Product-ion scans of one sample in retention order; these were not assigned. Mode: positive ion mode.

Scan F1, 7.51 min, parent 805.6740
small | 361.275; 362.278; 444.326; 612.564; 664.581; 737.555; 746.594; 747.606; 773.646; 774.677; 787.602; 788.600; 789.611; 795.637; 796.623; 796.656; 800.665
medium | 184.073
large | 805.675

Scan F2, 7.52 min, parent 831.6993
large | 184.074; 773.651; 831.692

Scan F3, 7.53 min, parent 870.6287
small | 811.564
medium | 184.073
large | 812.618; 870.640

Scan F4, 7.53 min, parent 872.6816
medium | 184.074; 872.673
large | 814.629

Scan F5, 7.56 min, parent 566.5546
small | 224.237; 254.248; 282.281; 372.058; 518.522; 530.527
medium | 236.237; 264.270; 566.546
large | 548.537

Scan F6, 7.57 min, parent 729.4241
small | 59.062; 164.984; 179.005; 285.168; 337.256; 338.267; 340.300; 392.283; 427.285; 471.220; 552.537; 553.305; 588.568
medium | 184.073; 337.275; 338.279; 393.300; 569.338; 588.536; 711.562; 729.417
large | 427.252

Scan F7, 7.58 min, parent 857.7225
small | 798.632
medium | 184.073
large | 799.660

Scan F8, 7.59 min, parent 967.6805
medium | 184.074; 967.678
large | 773.649

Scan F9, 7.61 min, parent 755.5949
small | 294.319; 307.301; 308.304; 365.254; 391.320; 486.301; 487.292; 487.314; 613.542; 613.571; 737.560; 753.157
large | 363.288; 364.292; 392.293; 393.297; 614.556

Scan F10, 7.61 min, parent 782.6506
small | 577.514; 620.595; 723.542; 780.048
medium | 262.251; 584.573; 599.504; 602.585; 641.582; 723.493
large | 184.073; 764.634

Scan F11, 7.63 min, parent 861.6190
small | 195.037; 678.540; 682.631; 802.536; 802.629; 844.686
medium | 184.073
large | 803.629; 861.622

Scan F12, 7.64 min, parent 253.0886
small | 88.937; 114.952; 134.978; 152.989
medium | 253.089
large | 59.063; 116.969; 195.036

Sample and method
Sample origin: Homo sapiens
Study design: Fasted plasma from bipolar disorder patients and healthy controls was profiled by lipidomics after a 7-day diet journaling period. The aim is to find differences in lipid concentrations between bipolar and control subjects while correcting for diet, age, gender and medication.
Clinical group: bipolar disorder (type I)
Material: fasted plasma
Method: positive mode QTOF
Title: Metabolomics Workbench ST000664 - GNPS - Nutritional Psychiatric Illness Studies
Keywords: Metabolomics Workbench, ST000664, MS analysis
